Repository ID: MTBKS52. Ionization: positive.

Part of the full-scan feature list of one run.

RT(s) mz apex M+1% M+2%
978 699.610 2.0e1 - -
978 486.469 1.8e1 - -
978 243.884 1.4e1 - -
979 536.480 6.4e1 - -
979 649.578 4.7e1 - -
979 558.459 2.5e1 - -
979 927.158 1.5e1 - -
979 590.512 6.4e1 - -
979 596.552 6.3e1 - -
979 610.561 6.1e1 - -
979 588.511 5.0e1 - -
979 686.601 4.5e1 - -
979 631.533 4.4e1 - -
979 586.480 3.1e1 - -
979 730.643 2.7e1 - -
980 651.602 4.2e1 - -
980 542.538 2.3e1 - -
980 468.418 2.2e1 - -
980 102.134 2.1e1 - -
980 602.511 6.5e1 - -
980 660.594 5.9e1 - -
980 574.484 4.5e1 - -
980 731.687 1.5e1 - -
980 186.984 1.3e1 - -
981 534.467 4.3e1 - -
981 688.606 4.2e1 - -
981 647.566 4.2e1 - -
981 570.549 2.5e1 - -
981 182.186 2.1e1 - -
981 773.630 1.6e1 - -
981 593.536 5.2e1 - -
981 532.443 2.8e1 - -
981 621.370 2.5e1 - -
981 482.440 2.1e1 - -
981 259.144 1.3e1 - -
982 612.130 4.7e1 - -
982 700.616 3.7e1 - -
982 551.482 3.4e1 - -
982 643.540 3.3e1 - -
982 547.453 2.9e1 - -
982 676.611 5.1e1 - -
982 536.472 4.9e1 - -
982 565.511 4.4e1 - -
982 708.634 3.1e1 - -
982 215.119 2.9e1 - -
982 520.441 2.7e1 - -
982 103.963 2.4e1 - -
982 547.450 2.3e1 - -
982 531.426 1.6e1 - -
982 500.485 1.4e1 - -
983 568.537 7.1e1 47 -
983 630.539 6.1e1 - -
983 670.567 4.3e1 - -
983 441.279 4.0e1 - -
983 506.434 2.5e1 - -
983 559.442 2.1e1 - -
983 715.628 1.5e1 - -
983 472.458 1.1e1 - -
983 576.498 6.9e1 - -
983 538.497 6.1e1 - -
983 588.501 5.3e1 - -
983 146.981 3.9e1 - -
983 546.454 3.6e1 - -
983 498.467 2.5e1 - -
983 217.105 1.8e1 - -
983 725.612 1.4e1 - -
984 610.574 6.2e1 - -
984 579.522 5.0e1 - -
984 635.581 4.9e1 - -
984 642.539 4.0e1 - -
984 143.960 2.6e1 - -
984 705.630 2.5e1 - -
984 509.444 1.8e1 - -
984 674.608 5.3e1 - -
984 716.633 3.4e1 - -
984 721.306 3.1e1 - -
984 683.576 2.4e1 - -
984 586.465 2.3e1 - -
984 480.407 2.0e1 - -
985 676.619 5.2e1 - -
985 635.571 5.0e1 - -
985 624.150 3.2e1 - -
985 494.438 2.1e1 - -
985 383.257 1.7e1 - -
985 243.876 1.4e1 - -
985 611.139 6.8e1 - -
985 612.141 6.1e1 - -
985 658.572 4.4e1 - -
985 534.457 3.9e1 - -
985 556.528 3.0e1 - -
985 558.453 2.5e1 - -
986 735.689 1.2e1 - -
986 581.534 4.6e1 - -
986 589.494 4.1e1 - -
986 649.580 3.9e1 - -
986 515.337 1.7e1 - -
987 664.612 7.0e1 - -
987 633.552 4.2e1 - -
987 574.475 4.2e1 - -
987 636.584 7.4e1 - -
987 674.594 5.0e1 - -
987 273.156 4.1e1 - -
987 643.527 3.2e1 - -
987 549.470 2.7e1 - -
987 614.129 1.6e1 - -
987 111.522 1.3e1 - -
988 619.542 4.7e1 - -
988 603.515 4.2e1 - -
988 556.538 3.7e1 - -
988 657.550 3.1e1 - -
988 184.986 2.4e1 - -
988 760.642 2.0e1 - -
988 105.960 1.2e1 - -
988 552.506 6.5e1 - -
988 628.521 4.2e1 - -
988 561.459 3.4e1 - -
988 684.575 3.0e1 - -
988 506.438 2.5e1 - -
989 582.551 6.6e1 - -
989 554.525 5.9e1 - -
989 591.516 4.7e1 - -
989 526.494 4.3e1 - -
989 656.554 4.2e1 - -
989 510.466 4.1e1 - -
989 550.491 6.4e1 54 -
989 644.549 6.2e1 - -
989 597.572 3.0e1 - -
989 558.444 2.1e1 - -
989 471.292 1.4e1 - -
990 636.592 7.0e1 - -
990 646.568 6.5e1 - -
990 662.587 6.2e1 - -
990 538.485 5.2e1 - -
990 567.517 5.1e1 - -
990 575.489 3.2e1 - -
990 621.552 5.9e1 - -
990 651.590 5.0e1 - -
990 579.513 4.7e1 - -
990 672.576 3.7e1 - -
990 572.466 2.5e1 - -
990 509.454 2.3e1 - -
990 100.512 1.8e1 - -
990 511.461 1.8e1 - -
990 719.651 1.5e1 - -
991 632.550 7.0e1 - -
991 610.581 5.8e1 - -
991 649.594 4.8e1 - -
991 524.479 4.6e1 40 -
991 627.510 2.8e1 - -
991 542.505 2.5e1 - -
991 103.962 2.0e1 - -
991 666.638 4.3e1 - -
991 732.652 2.7e1 - -
991 514.494 2.3e1 - -
991 419.293 1.8e1 - -
991 406.312 1.5e1 - -
992 624.591 5.9e1 - -
992 563.492 3.3e1 - -
992 699.561 2.3e1 - -
992 678.622 5.8e1 - -
992 702.622 4.0e1 - -
992 586.488 3.4e1 - -
992 698.585 3.1e1 - -
992 675.604 3.0e1 - -
992 556.527 2.7e1 - -
992 757.603 1.3e1 - -
993 552.514 6.7e1 - -
993 593.529 5.8e1 - -
993 656.543 4.6e1 - -
993 628.534 4.5e1 - -
993 671.574 2.9e1 - -
993 217.099 1.7e1 - -
993 527.500 1.5e1 - -
993 105.963 1.3e1 - -
993 650.609 7.3e1 - -
993 579.530 3.9e1 - -
993 591.523 3.5e1 - -
993 549.475 3.2e1 - -
993 687.580 3.1e1 - -
993 740.643 2.3e1 - -
993 671.560 2.1e1 - -
993 506.417 1.7e1 - -
993 362.907 1.3e1 - -
994 619.538 4.8e1 - -
994 565.496 4.5e1 - -
994 684.576 3.2e1 - -
994 197.970 1.2e1 - -
994 623.577 4.6e1 - -
994 611.569 3.5e1 - -
994 498.476 2.3e1 - -
994 544.443 1.9e1 - -
994 513.473 1.2e1 - -
994 365.867 1.1e1 - -
995 660.582 6.2e1 - -
995 636.585 5.8e1 - -
995 526.488 4.1e1 - -
995 589.499 3.9e1 - -
995 508.448 2.5e1 - -
995 482.438 2.1e1 - -
995 602.517 5.5e1 - -
